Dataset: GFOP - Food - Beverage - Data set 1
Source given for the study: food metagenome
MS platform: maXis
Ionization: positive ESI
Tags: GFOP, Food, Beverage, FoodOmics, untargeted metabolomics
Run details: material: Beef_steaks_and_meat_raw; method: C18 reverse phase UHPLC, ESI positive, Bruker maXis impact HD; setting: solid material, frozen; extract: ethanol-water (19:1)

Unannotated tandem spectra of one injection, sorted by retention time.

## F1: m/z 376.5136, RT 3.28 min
243.0869 = 100;
244.0887 = 15;
172.0866 = 12;
216.0760 = 10;
359.1343 = 5;
200.0825 = 4

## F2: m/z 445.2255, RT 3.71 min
216.1379 = 100;
184.0904 = 55;
185.0967 = 49;
401.2390 = 32;
202.1212 = 16;
217.1401 = 11;
342.1625 = 11;
188.1066 = 9;
402.2409 = 9;
201.1125 = 9;
343.1666 = 4;
203.1234 = 4;
186.0856 = 3

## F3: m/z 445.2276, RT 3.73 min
216.1380 = 100;
184.0899 = 50;
401.2361 = 27;
185.0960 = 27;
202.1230 = 13;
201.1143 = 13;
342.1655 = 12;
217.1397 = 10;
188.1081 = 5;
402.2286 = 4;
228.1406 = 4;
343.1616 = 4;
186.1049 = 4

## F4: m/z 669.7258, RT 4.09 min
622.0263 = 100;
623.0319 = 15;
337.1160 = 12;
452.2220 = 11;
529.2631 = 9;
199.1818 = 9;
510.2162 = 7;
338.1228 = 7;
540.0030 = 5;
311.1417 = 5;
478.1912 = 5

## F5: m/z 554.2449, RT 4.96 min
554.2467 = 100;
184.0725 = 10;
536.2308 = 6

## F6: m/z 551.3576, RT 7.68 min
551.3558 = 100;
184.0724 = 14

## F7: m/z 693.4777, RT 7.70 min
693.4764 = 100;
184.0727 = 2

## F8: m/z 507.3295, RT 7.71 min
507.3307 = 100;
367.3216 = 11

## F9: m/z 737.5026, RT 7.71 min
737.5019 = 100;
184.0735 = 74;
734.5690 = 7;
735.4460 = 6;
735.5769 = 4

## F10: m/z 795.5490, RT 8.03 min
795.5469 = 100;
184.0730 = 14;
793.4911 = 9

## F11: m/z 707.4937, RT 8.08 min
707.4928 = 100;
184.0746 = 3;
247.2068 = 2;
478.3233 = 2;
291.2301 = 2

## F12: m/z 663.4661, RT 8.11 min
663.4673 = 100;
622.0265 = 5;
291.2318 = 4;
184.0746 = 4;
247.2060 = 2

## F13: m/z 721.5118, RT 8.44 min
721.5084 = 100;
184.0736 = 24;
104.1077 = 3

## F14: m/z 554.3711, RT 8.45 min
554.3738 = 100;
551.6348 = 6;
331.2180 = 5

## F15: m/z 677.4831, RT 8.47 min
677.4846 = 100;
350.2573 = 13;
184.0734 = 13;
353.2618 = 5

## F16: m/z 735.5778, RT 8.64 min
379.2825 = 100;
184.0733 = 88;
380.2853 = 27;
185.0773 = 6;
381.2896 = 4;
735.5747 = 4

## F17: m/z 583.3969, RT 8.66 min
583.3939 = 100

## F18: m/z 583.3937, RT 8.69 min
583.3934 = 100;
583.2776 = 5

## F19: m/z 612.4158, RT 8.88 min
612.4147 = 100

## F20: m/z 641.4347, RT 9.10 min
641.4359 = 100

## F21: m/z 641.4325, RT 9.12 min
641.4359 = 100;
639.4155 = 2

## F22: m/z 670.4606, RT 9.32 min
670.4553 = 100;
668.4116 = 3

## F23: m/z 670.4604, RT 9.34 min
670.4570 = 100;
667.4032 = 6;
184.0705 = 3

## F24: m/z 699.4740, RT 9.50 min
699.4771 = 100;
184.0757 = 4;
389.2585 = 3

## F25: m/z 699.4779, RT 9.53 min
699.4788 = 100;
184.0735 = 3

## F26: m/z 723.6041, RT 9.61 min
723.6017 = 100;
184.0703 = 7

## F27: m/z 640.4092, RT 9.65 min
640.4108 = 100;
617.4056 = 6;
637.3392 = 3

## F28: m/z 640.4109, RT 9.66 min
640.4111 = 100;
617.4139 = 7;
617.9125 = 6;
283.2710 = 6;
637.3726 = 5

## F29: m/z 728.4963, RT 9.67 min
728.4995 = 100;
184.0730 = 63;
339.2857 = 18;
589.5587 = 7;
340.2991 = 6;
590.5710 = 5

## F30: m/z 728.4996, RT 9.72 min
728.5004 = 100;
184.0725 = 24;
339.2926 = 6;
390.2825 = 3;
589.5554 = 3;
340.2927 = 3;
157.1053 = 2;
175.1329 = 2
